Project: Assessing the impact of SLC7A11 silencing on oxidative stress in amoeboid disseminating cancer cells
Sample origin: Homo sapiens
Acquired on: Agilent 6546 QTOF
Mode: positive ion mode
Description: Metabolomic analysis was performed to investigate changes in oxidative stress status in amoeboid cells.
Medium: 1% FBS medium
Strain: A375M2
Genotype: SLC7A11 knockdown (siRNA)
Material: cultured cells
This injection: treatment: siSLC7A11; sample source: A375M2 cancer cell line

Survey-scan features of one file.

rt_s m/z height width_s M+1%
256 156.092 7.4e3 7 -
256 127.050 6.5e3 9 -
256 370.102 6.5e3 15 -
256 399.018 5.4e3 12 -
256 610.082 5.3e3 7 -
256 401.007 4.9e3 10 -
257 245.050 2.2e4 9 -
257 101.070 1.9e4 8 -
257 143.081 1.7e4 11 -
257 436.977 1.2e4 9 20
257 100.039 9.2e3 13 -
257 304.064 8.5e3 11 -
257 239.042 6.4e3 12 -
257 458.960 5.4e3 11 -
258 348.121 2.1e4 18 17
258 322.075 2.0e4 10 -
258 258.059 6.9e3 11 -
258 452.943 6.1e3 11 -
259 143.117 1.5e4 13 -
259 237.084 1.3e4 9 -
259 520.009 5.2e3 12 -
259 170.041 4.9e3 8 -
260 542.002 8.3e3 14 -
260 286.054 5.3e3 11 -
261 535.985 1.7e4 16 19
261 360.024 1.2e4 16 21
261 524.190 1.1e4 19 41
261 240.048 8.0e3 12 -
261 388.021 5.0e3 16 -
262 366.039 1.8e4 13 -
262 194.044 9.3e3 14 23
262 360.031 8.2e3 16 -
262 346.062 6.7e3 13 -
262 148.060 6.0e3 22 -
262 711.947 5.2e3 14 -
262 563.984 5.0e3 15 -
262 170.042 4.9e3 7 -
263 626.773 5.5e3 9 -
265 136.930 9.9e3 161 -
265 396.887 7.8e3 10 -
265 450.819 5.2e3 10 -
267 557.966 6.9e3 19 -
268 403.980 5.3e3 15 -
269 278.905 6.5e3 159 -
272 258.881 1.1e4 43 -
272 604.788 7.1e3 19 -
274 236.909 6.0e3 10 -
275 253.078 2.2e4 42 -
277 282.892 5.7e3 41 -
278 231.096 1.2e4 41 20
278 112.112 6.7e3 49 -
279 186.095 7.6e3 41 -
280 218.889 1.2e4 157 -
280 182.089 5.5e3 31 -
282 103.054 1.3e4 31 -
282 654.769 5.3e3 22 -
283 109.064 1.0e4 37 -
284 204.062 1.0e4 25 -
284 226.044 7.8e3 27 -
284 212.879 6.6e3 63 -
285 117.057 4.8e3 30 -
286 118.065 1.5e4 32 -
286 398.873 7.9e3 41 -
286 165.062 6.9e3 33 -
286 417.972 6.8e3 23 -
286 264.898 6.0e3 56 -
287 105.044 1.6e4 33 -
287 214.927 1.6e4 7 -
287 550.868 4.9e3 20 -
288 107.049 1.8e4 33 9
288 137.059 1.2e4 33 -
288 129.138 9.8e3 47 -
289 420.855 5.1e3 177 -
290 959.960 6.2e3 49 -
291 395.990 1.2e4 30 -
292 166.057 9.8e3 33 14
295 112.050 5.0e3 34 -
296 224.905 5.9e3 140 -
297 434.844 1.9e4 177 -
297 136.061 1.3e4 7 -
297 348.069 1.0e4 5 -
297 456.826 9.9e3 176 -
297 176.979 5.2e3 46 -
298 484.275 1.7e4 4 25
298 236.909 5.9e3 17 -
298 271.125 4.9e3 4 -
299 100.990 5.0e3 8 -
300 604.790 1.1e4 150 -
300 626.770 7.8e3 123 -
300 200.937 5.1e3 82 -
301 342.895 1.3e4 10 -
301 588.823 1.1e4 225 -
301 128.985 5.7e3 7 -
302 304.949 1.3e4 9 -
302 326.930 1.1e4 8 -
302 288.971 7.4e3 9 -
302 348.913 6.7e3 9 -
304 198.036 1.3e4 7 -
305 233.890 5.6e3 33 -
305 411.945 5.1e3 7 -
306 389.965 9.5e3 9 17
309 150.055 1.1e4 17 -
311 176.979 6.1e3 20 -
312 145.049 6.0e3 9 -
312 780.752 5.9e3 106 -
312 406.852 5.9e3 76 -
314 398.874 7.8e3 121 -
314 209.126 7.4e3 16 -
315 133.031 1.0e4 10 -
315 654.769 5.3e3 22 -
316 272.159 1.3e4 13 -
316 104.052 7.6e3 10 -
317 252.864 7.8e3 98 -
317 102.054 6.1e3 17 -
318 230.889 9.6e3 159 -
318 396.884 7.6e3 29 -
319 255.108 9.1e3 11 -
320 368.875 2.2e4 14 -
320 314.950 9.3e3 13 24
320 136.024 8.8e3 15 -
320 270.975 6.6e3 8 -
320 270.874 5.0e3 17 -
321 110.975 2.5e4 12 -
321 352.907 1.7e4 14 -
322 154.964 2.1e4 12 -
322 126.936 1.2e4 52 -
322 764.784 5.2e3 130 -
323 550.868 5.3e3 81 -
325 626.773 6.8e3 7 -
325 102.942 6.5e3 130 -
325 590.802 5.2e3 89 -
326 121.050 1.5e4 57 -
326 226.896 4.8e3 7 -
327 376.892 1.2e4 162 -
327 236.909 5.8e3 27 -
328 209.101 1.2e4 38 -
328 610.805 1.1e4 174 -
331 410.817 8.6e3 129 -
331 158.968 8.5e3 160 -
331 174.877 5.1e3 105 -
331 654.768 5.1e3 50 -
333 642.737 5.6e3 95 -
337 648.753 5.4e3 107 -
337 200.937 5.2e3 84 -
338 214.927 1.8e4 16 -
338 372.870 1.1e4 175 -
338 252.143 7.2e3 104 -
338 281.135 5.7e3 12 -
339 110.008 7.2e3 81 -
340 100.963 5.7e3 40 -
342 200.929 8.4e3 156 -
342 197.923 5.8e3 23 -
344 295.032 1.5e4 16 -
344 464.979 1.2e4 14 28
344 271.212 1.1e4 18 -
344 152.037 8.3e3 14 -
344 272.135 6.5e3 11 -
344 223.072 6.3e3 15 -
344 486.960 5.1e3 14 -
345 273.038 1.1e4 14 29
345 271.916 5.3e3 26 -
346 196.916 1.3e4 115 -
348 450.810 8.9e3 156 -
349 214.927 1.8e4 11 -
351 374.903 1.8e4 171 -
352 396.885 7.6e3 42 -
352 218.910 6.8e3 153 -
352 236.909 6.0e3 8 -
352 414.851 5.4e3 11 -
353 117.931 1.3e4 95 -
353 414.840 8.4e3 138 -
353 304.886 6.6e3 59 -
354 180.929 2.0e4 156 -
354 566.843 1.5e4 214 -
354 140.949 1.3e4 159 -
354 376.903 4.9e3 9 -
356 959.960 5.9e3 35 -
357 352.933 5.5e3 121 -
357 199.941 5.3e3 55 -
358 201.122 1.2e4 82 -
360 363.091 4.9e3 10 -
361 664.113 1.1e4 17 30
361 183.112 9.0e3 68 -
363 123.055 1.7e4 49 -
363 113.070 1.4e4 14 11
364 223.068 1.7e4 12 14
364 255.107 1.2e4 36 17
364 127.058 7.8e3 15 -
364 414.996 5.7e3 13 -
365 201.086 1.4e4 10 -
365 406.943 9.9e3 10 -
365 215.015 7.8e3 13 -
365 110.975 5.4e3 29 -
365 428.924 4.9e3 9 -
365 245.050 4.9e3 11 -
366 209.101 1.3e4 65 14
366 277.078 5.5e3 43 -
366 414.847 4.9e3 13 -
368 394.851 6.8e3 163 -
370 396.897 1.0e4 62 -
